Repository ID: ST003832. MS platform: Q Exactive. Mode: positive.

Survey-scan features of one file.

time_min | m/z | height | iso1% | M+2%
2.60 | 417.081 | 5.8e4 | - | -
2.63 | 127.050 | 4.0e5 | - | -
2.63 | 506.116 | 2.4e5 | - | -
2.63 | 518.188 | 2.3e5 | - | -
2.63 | 496.127 | 1.9e5 | - | -
2.63 | 523.143 | 1.1e5 | - | -
2.63 | 606.131 | 6.7e4 | - | -
2.63 | 230.066 | 6.6e4 | - | -
2.63 | 95.024 | 6.6e4 | - | -
2.63 | 528.154 | 6.1e4 | - | -
2.63 | 490.064 | 5.8e4 | - | -
2.63 | 822.635 | 5.5e4 | - | -
2.65 | 524.139 | 4.5e5 | 20 | -
2.65 | 130.086 | 2.3e5 | - | -
2.65 | 528.098 | 2.2e5 | - | -
2.65 | 610.175 | 1.1e5 | - | -
2.65 | 495.131 | 9.4e4 | - | -
2.65 | 734.152 | 7.5e4 | - | -
2.65 | 396.113 | 6.6e4 | - | -
2.65 | 677.217 | 5.8e4 | - | -
2.65 | 544.073 | 5.5e4 | - | -
2.68 | 269.074 | 2.8e5 | - | -
2.68 | 298.096 | 1.9e5 | - | -
2.68 | 100.076 | 1.1e5 | - | -
2.68 | 228.086 | 9.8e4 | - | -
2.68 | 485.129 | 9.5e4 | - | -
2.70 | 174.040 | 8.4e4 | - | -
2.73 | 189.059 | 3.9e5 | - | -
2.73 | 223.092 | 3.5e5 | - | -
2.73 | 139.050 | 9.6e4 | - | -
2.73 | 229.082 | 9.6e4 | - | -
2.73 | 292.028 | 8.4e4 | - | -
2.73 | 487.129 | 7.2e4 | - | -
2.73 | 406.078 | 4.9e4 | - | -
2.76 | 206.102 | 4.5e5 | - | -
2.76 | 435.140 | 5.7e4 | - | -
2.76 | 509.117 | 5.3e4 | - | -
2.78 | 436.136 | 2.2e5 | - | -
2.78 | 327.066 | 1.6e5 | - | -
2.78 | 207.069 | 1.2e5 | - | -
2.78 | 497.068 | 9.0e4 | - | -
2.78 | 244.021 | 7.3e4 | - | -
2.78 | 310.039 | 5.5e4 | - | -
2.78 | 385.273 | 5.1e4 | - | -
2.81 | 137.071 | 7.0e4 | - | -
2.83 | 468.115 | 5.6e5 | - | -
2.83 | 304.299 | 4.3e5 | - | -
2.83 | 160.060 | 4.0e5 | - | -
2.83 | 256.092 | 2.8e5 | - | -
2.83 | 443.059 | 2.3e5 | - | -
2.83 | 204.050 | 2.2e5 | - | -
2.83 | 491.060 | 2.1e5 | - | -
2.83 | 208.154 | 1.8e5 | - | -
2.83 | 202.180 | 1.7e5 | - | -
2.83 | 176.055 | 1.6e5 | - | -
2.83 | 332.331 | 1.6e5 | - | -
2.83 | 437.121 | 1.5e5 | - | -
2.83 | 89.068 | 1.4e5 | - | -
2.83 | 574.104 | 1.3e5 | - | -
2.83 | 716.184 | 1.1e5 | - | -
2.83 | 491.081 | 1.1e5 | - | -
2.83 | 328.050 | 8.8e4 | - | -
2.83 | 284.294 | 8.1e4 | - | -
2.83 | 244.042 | 7.6e4 | - | -
2.83 | 414.141 | 6.7e4 | - | -
2.86 | 110.024 | 4.7e5 | - | -
2.86 | 157.061 | 3.7e5 | - | -
2.86 | 486.126 | 3.6e5 | - | -
2.86 | 541.216 | 2.1e5 | - | -
2.86 | 144.976 | 1.5e5 | - | -
2.86 | 537.185 | 1.3e5 | - | -
2.86 | 142.050 | 1.1e5 | - | -
2.86 | 161.044 | 9.1e4 | - | -
2.86 | 720.143 | 8.5e4 | - | -
2.86 | 259.042 | 7.1e4 | - | -
2.86 | 380.099 | 5.9e4 | - | -
2.88 | 510.123 | 3.0e5 | - | -
2.88 | 222.061 | 2.1e5 | - | -
2.88 | 542.152 | 1.5e5 | - | -
2.88 | 487.158 | 1.0e5 | - | -
2.88 | 229.998 | 9.2e4 | - | -
2.88 | 425.108 | 6.6e4 | - | -
2.90 | 367.134 | 2.6e5 | - | -
2.90 | 469.073 | 2.3e5 | - | -
2.90 | 412.114 | 1.5e5 | - | -
2.90 | 753.165 | 1.1e5 | - | -
2.90 | 414.068 | 1.0e5 | - | -
2.90 | 375.072 | 1.0e5 | - | -
2.90 | 167.093 | 1.0e5 | - | -
2.90 | 116.143 | 8.0e4 | - | -
2.90 | 596.160 | 7.7e4 | - | -
2.90 | 172.060 | 6.0e4 | - | -
2.93 | 203.055 | 3.8e5 | - | -
2.93 | 246.097 | 2.0e5 | - | -
2.93 | 775.148 | 1.7e5 | - | -
2.93 | 721.140 | 1.6e5 | - | -
2.93 | 156.029 | 1.2e5 | - | -
2.93 | 213.160 | 1.0e5 | - | -
2.93 | 128.071 | 8.9e4 | - | -
2.93 | 243.097 | 8.1e4 | - | -
2.93 | 369.102 | 7.8e4 | - | -
2.93 | 119.090 | 7.7e4 | - | -
2.93 | 169.097 | 7.6e4 | - | -
2.93 | 130.050 | 7.4e4 | - | -
2.93 | 248.077 | 7.0e4 | - | -
2.93 | 215.103 | 6.9e4 | - | -
2.93 | 155.858 | 5.0e4 | - | -
2.95 | 415.065 | 4.5e5 | - | -
2.95 | 210.899 | 1.7e5 | - | -
2.95 | 454.099 | 1.5e5 | - | -
2.95 | 514.158 | 1.2e5 | - | -
2.95 | 216.087 | 8.7e4 | - | -
2.95 | 468.077 | 7.3e4 | - | -
2.95 | 431.039 | 6.9e4 | - | -
2.98 | 346.076 | 5.6e5 | 18 | -
2.98 | 446.095 | 3.6e5 | - | -
2.98 | 250.093 | 3.3e5 | - | -
2.98 | 151.861 | 2.6e5 | - | -
2.98 | 170.118 | 1.9e5 | - | -
2.98 | 233.925 | 1.8e5 | - | -
2.98 | 242.791 | 1.6e5 | - | -
2.98 | 205.051 | 1.3e5 | - | -
2.98 | 482.131 | 1.1e5 | - | -
2.98 | 234.010 | 1.1e5 | - | -
2.98 | 905.246 | 1.0e5 | - | -
2.98 | 236.010 | 1.0e5 | - | -
2.98 | 74.060 | 8.2e4 | - | -
2.98 | 142.123 | 8.2e4 | - | -
2.98 | 87.399 | 7.9e4 | - | -
3.00 | 234.097 | 4.6e5 | - | -
3.00 | 235.925 | 2.5e5 | - | -
3.00 | 463.065 | 1.9e5 | - | -
3.00 | 405.130 | 1.6e5 | - | -
3.00 | 97.040 | 1.5e5 | - | -
3.00 | 147.977 | 1.0e5 | - | -
3.00 | 496.146 | 7.5e4 | - | -
3.00 | 86.060 | 7.0e4 | - | -
3.03 | 196.884 | 5.7e5 | - | -
3.03 | 285.816 | 5.5e5 | - | -
3.03 | 164.007 | 3.0e5 | - | -
3.03 | 448.094 | 2.1e5 | - | -
3.03 | 132.066 | 2.1e5 | - | -
3.03 | 209.914 | 1.7e5 | - | -
3.03 | 218.066 | 1.5e5 | - | -
3.03 | 248.112 | 1.4e5 | - | -
3.03 | 121.966 | 1.3e5 | - | -
3.03 | 463.681 | 1.2e5 | - | -
3.03 | 597.158 | 1.1e5 | - | -
3.03 | 97.076 | 7.7e4 | - | -
3.03 | 572.163 | 7.5e4 | - | -
3.05 | 343.870 | 4.9e5 | - | -
3.05 | 236.112 | 3.9e5 | - | -
3.05 | 412.783 | 2.5e5 | - | -
3.05 | 629.183 | 2.1e5 | - | -
3.05 | 419.772 | 1.1e5 | - | -
3.05 | 238.908 | 1.1e5 | - | -
3.05 | 528.173 | 1.1e5 | - | -
3.05 | 305.303 | 1.0e5 | - | -
3.05 | 144.936 | 9.4e4 | - | -
3.05 | 644.183 | 7.9e4 | - | -
3.05 | 269.966 | 6.4e4 | - | -
3.08 | 254.937 | 4.3e5 | - | -
3.08 | 236.910 | 4.0e5 | - | -
3.08 | 235.900 | 2.6e5 | - | -
3.08 | 264.107 | 2.3e5 | - | -
3.08 | 144.976 | 1.9e5 | - | -
3.08 | 597.638 | 1.6e5 | - | -
3.08 | 240.794 | 1.5e5 | - | -
3.08 | 212.897 | 1.4e5 | - | -
3.08 | 144.066 | 1.1e5 | - | -
3.08 | 556.167 | 1.1e5 | - | -
3.08 | 775.501 | 9.5e4 | - | -
3.08 | 244.790 | 9.1e4 | - | -
3.08 | 235.929 | 9.1e4 | - | -
3.08 | 192.159 | 9.0e4 | - | -
3.08 | 273.060 | 7.3e4 | - | -
3.10 | 235.903 | 2.1e5 | - | -
3.10 | 610.177 | 9.3e4 | - | -
3.10 | 287.814 | 9.2e4 | - | -
3.10 | 358.898 | 8.4e4 | - | -
3.10 | 230.102 | 7.3e4 | - | -
3.13 | 233.926 | 2.4e5 | - | -
3.13 | 234.007 | 1.1e5 | - | -
3.13 | 535.110 | 8.3e4 | - | -
3.15 | 234.912 | 4.6e5 | - | -
3.15 | 350.125 | 3.0e5 | - | -
3.15 | 386.086 | 2.4e5 | - | -
3.15 | 412.126 | 2.3e5 | - | -
3.15 | 711.186 | 2.2e5 | - | -
3.15 | 345.097 | 1.6e5 | - | -
3.15 | 185.056 | 1.3e5 | - | -
3.15 | 523.735 | 1.2e5 | - | -
3.15 | 386.074 | 1.1e5 | - | -
3.15 | 267.967 | 1.0e5 | - | -
3.15 | 345.868 | 9.0e4 | - | -
3.18 | 430.804 | 4.8e5 | - | -
3.18 | 372.750 | 3.8e5 | - | -
3.18 | 364.104 | 3.8e5 | - | -
3.18 | 271.064 | 3.6e5 | - | -
3.18 | 380.134 | 3.3e5 | - | -
